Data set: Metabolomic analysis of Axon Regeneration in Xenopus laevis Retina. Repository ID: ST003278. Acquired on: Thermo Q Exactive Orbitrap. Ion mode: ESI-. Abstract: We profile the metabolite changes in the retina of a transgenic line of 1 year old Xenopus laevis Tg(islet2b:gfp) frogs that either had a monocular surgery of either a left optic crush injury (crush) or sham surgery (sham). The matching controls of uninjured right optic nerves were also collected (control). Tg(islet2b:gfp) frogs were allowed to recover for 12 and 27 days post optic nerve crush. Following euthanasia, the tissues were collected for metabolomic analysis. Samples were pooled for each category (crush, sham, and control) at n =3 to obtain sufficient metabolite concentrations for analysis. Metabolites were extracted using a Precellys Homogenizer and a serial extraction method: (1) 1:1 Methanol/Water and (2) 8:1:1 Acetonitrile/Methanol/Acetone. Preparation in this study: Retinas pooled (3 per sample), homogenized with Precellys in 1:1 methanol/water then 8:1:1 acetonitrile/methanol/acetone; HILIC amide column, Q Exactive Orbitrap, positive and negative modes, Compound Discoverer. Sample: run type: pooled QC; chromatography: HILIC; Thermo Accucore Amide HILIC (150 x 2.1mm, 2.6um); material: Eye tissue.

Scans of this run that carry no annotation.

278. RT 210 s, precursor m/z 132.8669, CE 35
<pre>
* 132.867 -> 100
</pre>

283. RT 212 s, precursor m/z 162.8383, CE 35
<pre>
* 162.838 -> 100
* 118.991 -> 21
* 159.120 -> 3
* 62.068 -> 2
* 94.009 -> 2
* 91.026 -> 2
* 93.986 -> 2
* 108.034 -> 2
* 62.071 -> 2
</pre>

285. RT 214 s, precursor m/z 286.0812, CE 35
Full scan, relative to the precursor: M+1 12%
<pre>
* 68.994 -> 100
* 112.984 -> 89
</pre>

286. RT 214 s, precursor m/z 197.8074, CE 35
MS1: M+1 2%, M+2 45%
<pre>
* 162.838 -> 100
* 197.807 -> 98
* 160.841 -> 37
</pre>

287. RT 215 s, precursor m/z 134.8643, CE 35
<pre>
* 134.864 -> 100
* 92.024 -> 1
* 91.876 -> 1
* 61.987 -> 1
</pre>

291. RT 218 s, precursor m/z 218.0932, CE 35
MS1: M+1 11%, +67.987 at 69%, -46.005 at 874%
<pre>
* 172.087 -> 100
* 156.056 -> 12
* 173.091 -> 7
</pre>

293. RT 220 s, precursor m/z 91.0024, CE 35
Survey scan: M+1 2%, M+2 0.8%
<pre>
* 87.719 -> 100
* 62.052 -> 71
* 62.164 -> 67
* 76.702 -> 63
* 70.649 -> 60
* 65.812 -> 59
* 68.498 -> 59
* 66.422 -> 55
* 52.640 -> 54
* 73.866 -> 53
</pre>

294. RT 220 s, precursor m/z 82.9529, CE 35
<pre>
* 82.953 -> 100
* 66.958 -> 5
</pre>

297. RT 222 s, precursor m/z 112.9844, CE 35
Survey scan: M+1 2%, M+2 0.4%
<pre>
* 68.994 -> 100
* 112.984 -> 6
</pre>

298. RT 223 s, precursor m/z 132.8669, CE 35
<pre>
* 132.867 -> 100
* 62.057 -> 1
* 94.078 -> 1
* 68.933 -> 1
</pre>

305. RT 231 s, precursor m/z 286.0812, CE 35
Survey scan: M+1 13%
<pre>
* 112.984 -> 100
* 68.994 -> 47
</pre>

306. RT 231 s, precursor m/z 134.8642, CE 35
<pre>
* 134.864 -> 100
* 91.876 -> 2
* 81.050 -> 2
* 100.075 -> 1
* 58.031 -> 1
* 102.893 -> 1
* 105.885 -> 1
* 54.924 -> 1
</pre>

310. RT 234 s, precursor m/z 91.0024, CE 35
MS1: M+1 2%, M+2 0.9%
<pre>
* 87.721 -> 100
* 87.724 -> 73
* 86.477 -> 55
* 59.007 -> 54
* 62.095 -> 53
* 65.462 -> 52
* 78.414 -> 51
* 70.625 -> 51
* 55.513 -> 45
</pre>

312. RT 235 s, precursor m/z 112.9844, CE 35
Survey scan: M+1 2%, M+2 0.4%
<pre>
* 68.994 -> 100
* 112.984 -> 6
</pre>

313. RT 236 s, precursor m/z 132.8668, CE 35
<pre>
* 132.867 -> 100
* 91.876 -> 1
* 62.057 -> 1
* 106.021 -> 1
* 93.975 -> 1
</pre>

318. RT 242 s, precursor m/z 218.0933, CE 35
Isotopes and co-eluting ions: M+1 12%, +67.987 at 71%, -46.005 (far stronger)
<pre>
* 172.087 -> 100
* 156.056 -> 14
* 173.091 -> 7
</pre>

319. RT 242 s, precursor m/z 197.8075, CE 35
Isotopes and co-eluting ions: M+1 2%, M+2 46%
<pre>
* 162.838 -> 100
* 197.807 -> 56
* 160.841 -> 35
</pre>

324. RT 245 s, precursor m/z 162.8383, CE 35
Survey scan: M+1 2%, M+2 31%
<pre>
* 162.838 -> 100
* 118.991 -> 3
* 91.876 -> 1
</pre>

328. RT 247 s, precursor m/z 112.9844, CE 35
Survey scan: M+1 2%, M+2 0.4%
<pre>
* 68.994 -> 100
* 112.984 -> 7
</pre>

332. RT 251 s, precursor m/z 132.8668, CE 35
<pre>
* 132.867 -> 100
* 91.876 -> 1
* 74.042 -> 1
* 62.059 -> 1
</pre>

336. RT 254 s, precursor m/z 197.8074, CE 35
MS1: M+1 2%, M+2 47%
<pre>
* 162.838 -> 100
* 197.807 -> 83
* 160.841 -> 37
</pre>

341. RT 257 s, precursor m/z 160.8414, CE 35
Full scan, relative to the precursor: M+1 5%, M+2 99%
<pre>
* 160.841 -> 100
* 157.862 -> 1
</pre>

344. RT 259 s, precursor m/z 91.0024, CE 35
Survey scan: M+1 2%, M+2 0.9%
<pre>
* 87.719 -> 100
* 87.722 -> 90
* 67.166 -> 43
* 77.856 -> 40
* 54.963 -> 39
* 54.586 -> 38
* 62.553 -> 37
</pre>

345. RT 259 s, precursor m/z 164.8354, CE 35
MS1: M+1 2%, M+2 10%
<pre>
* 164.835 -> 100
* 91.000 -> 2
* 63.005 -> 2
* 91.876 -> 1
* 158.806 -> 1
* 85.877 -> 1
* 94.028 -> 1
* 81.073 -> 1
* 124.096 -> 1
* 110.090 -> 1
* 62.052 -> 1
* 109.928 -> 1
* 61.949 -> 1
* 54.960 -> 1
</pre>

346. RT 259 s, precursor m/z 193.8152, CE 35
<pre>
* 158.846 -> 100
* 193.815 -> 78
</pre>

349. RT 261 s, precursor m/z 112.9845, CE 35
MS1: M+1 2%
<pre>
* 68.994 -> 100
* 112.984 -> 5
</pre>

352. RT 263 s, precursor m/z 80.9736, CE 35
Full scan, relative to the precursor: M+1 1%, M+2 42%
<pre>
* 70.592 -> 100
* 79.369 -> 92
* 59.900 -> 91
* 77.225 -> 89
* 70.453 -> 88
* 51.405 -> 88
* 51.584 -> 75
* 52.188 -> 71
</pre>

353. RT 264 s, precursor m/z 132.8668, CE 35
<pre>
* 132.867 -> 100
* 91.876 -> 3
* 80.983 -> 2
* 54.970 -> 2
* 94.017 -> 1
* 64.947 -> 1
* 68.991 -> 1
* 54.040 -> 1
</pre>

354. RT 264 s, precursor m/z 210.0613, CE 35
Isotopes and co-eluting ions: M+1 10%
<pre>
* 172.087 -> 100
* 156.056 -> 16
* 159.859 -> 12
* 173.091 -> 9
* 91.876 -> 8
* 161.856 -> 5
* 158.962 -> 5
* 164.835 -> 5
* 101.938 -> 4
</pre>

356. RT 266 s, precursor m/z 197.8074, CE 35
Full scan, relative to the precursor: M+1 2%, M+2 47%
<pre>
* 162.838 -> 100
* 197.807 -> 72
* 160.841 -> 36
</pre>

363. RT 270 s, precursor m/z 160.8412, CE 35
<pre>
* 160.841 -> 100
* 157.862 -> 1
* 91.877 -> 1
* 93.969 -> 1
* 97.034 -> 1
* 86.992 -> 1
* 129.112 -> 1
* 118.892 -> 1
* 93.985 -> 1
* 117.001 -> 1
* 93.995 -> 1
* 80.981 -> 1
</pre>

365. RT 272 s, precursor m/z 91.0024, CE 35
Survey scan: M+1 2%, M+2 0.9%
<pre>
* 87.719 -> 100
* 87.728 -> 64
* 87.722 -> 61
* 70.608 -> 54
* 55.364 -> 51
* 63.290 -> 49
* 68.836 -> 47
* 54.958 -> 46
* 55.210 -> 43
* 51.390 -> 42
</pre>

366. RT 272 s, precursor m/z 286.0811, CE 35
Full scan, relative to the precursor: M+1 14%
<pre>
* 112.984 -> 100
* 68.994 -> 84
</pre>

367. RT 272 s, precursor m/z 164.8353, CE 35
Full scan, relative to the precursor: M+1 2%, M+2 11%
<pre>
* 164.835 -> 100
* 91.000 -> 2
* 63.005 -> 2
* 66.063 -> 2
* 109.970 -> 1
</pre>

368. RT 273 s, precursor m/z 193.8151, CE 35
<pre>
* 158.846 -> 100
* 193.815 -> 34
</pre>

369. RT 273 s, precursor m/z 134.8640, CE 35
<pre>
* 134.864 -> 100
* 91.877 -> 1
* 94.028 -> 1
* 62.081 -> 1
* 91.875 -> 1
* 93.020 -> 1
* 61.996 -> 1
* 55.061 -> 1
* 62.051 -> 1
</pre>

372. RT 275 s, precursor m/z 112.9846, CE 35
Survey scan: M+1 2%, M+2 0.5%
<pre>
* 68.994 -> 100
* 112.984 -> 6
</pre>

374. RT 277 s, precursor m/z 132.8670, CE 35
<pre>
* 132.867 -> 100
* 95.928 -> 1
* 109.976 -> 1
* 94.031 -> 1
</pre>

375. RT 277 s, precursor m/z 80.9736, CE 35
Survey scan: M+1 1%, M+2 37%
<pre>
* 60.974 -> 100
* 54.977 -> 86
* 59.019 -> 84
* 55.071 -> 83
</pre>

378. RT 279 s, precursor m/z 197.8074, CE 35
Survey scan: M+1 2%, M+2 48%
<pre>
* 162.838 -> 100
* 197.807 -> 95
* 160.841 -> 37
</pre>

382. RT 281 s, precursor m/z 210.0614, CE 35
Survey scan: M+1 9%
<pre>
* 172.087 -> 100
* 159.859 -> 12
* 156.056 -> 9
* 173.091 -> 7
* 164.836 -> 7
* 161.856 -> 6
* 165.843 -> 5
</pre>

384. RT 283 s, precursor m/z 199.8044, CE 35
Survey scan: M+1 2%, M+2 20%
<pre>
* 199.804 -> 100
* 162.838 -> 96
* 164.835 -> 87
</pre>

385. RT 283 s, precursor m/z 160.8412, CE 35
<pre>
* 160.841 -> 100
</pre>

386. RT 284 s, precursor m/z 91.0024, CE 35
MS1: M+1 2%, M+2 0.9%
<pre>
* 78.059 -> 100
* 69.962 -> 89
* 59.715 -> 86
* 73.270 -> 83
* 55.476 -> 78
* 75.829 -> 78
* 52.370 -> 77
* 52.066 -> 76
* 67.263 -> 75
* 58.877 -> 70
</pre>

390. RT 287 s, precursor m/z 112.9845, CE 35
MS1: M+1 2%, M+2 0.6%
<pre>
* 68.994 -> 100
* 112.984 -> 7
</pre>

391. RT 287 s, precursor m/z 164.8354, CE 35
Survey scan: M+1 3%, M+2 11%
<pre>
* 164.835 -> 100
* 91.875 -> 2
* 63.005 -> 2
* 159.010 -> 1
* 91.000 -> 1
* 62.087 -> 1
* 59.939 -> 1
* 59.925 -> 1
</pre>

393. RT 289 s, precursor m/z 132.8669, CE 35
<pre>
* 132.867 -> 100
* 91.875 -> 2
* 71.998 -> 1
* 55.038 -> 1
* 61.930 -> 1
* 56.939 -> 1
* 68.036 -> 1
</pre>

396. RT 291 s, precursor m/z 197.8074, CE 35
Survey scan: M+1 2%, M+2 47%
<pre>
* 162.838 -> 100
* 197.807 -> 54
* 160.841 -> 37
</pre>

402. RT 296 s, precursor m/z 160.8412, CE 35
<pre>
* 160.841 -> 100
* 157.862 -> 1
* 158.809 -> 1
</pre>

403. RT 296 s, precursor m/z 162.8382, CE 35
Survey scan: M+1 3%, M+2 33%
<pre>
* 162.838 -> 100
* 118.991 -> 1
</pre>

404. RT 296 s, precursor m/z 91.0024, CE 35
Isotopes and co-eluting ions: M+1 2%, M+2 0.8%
<pre>
* 87.718 -> 100
* 87.721 -> 35
* 70.613 -> 30
* 68.602 -> 30
* 69.027 -> 30
* 59.476 -> 29
* 70.144 -> 28
* 77.353 -> 28
* 71.117 -> 28
* 52.394 -> 27
* 54.965 -> 27
* 70.584 -> 27
* 52.427 -> 25
* 68.169 -> 24
</pre>
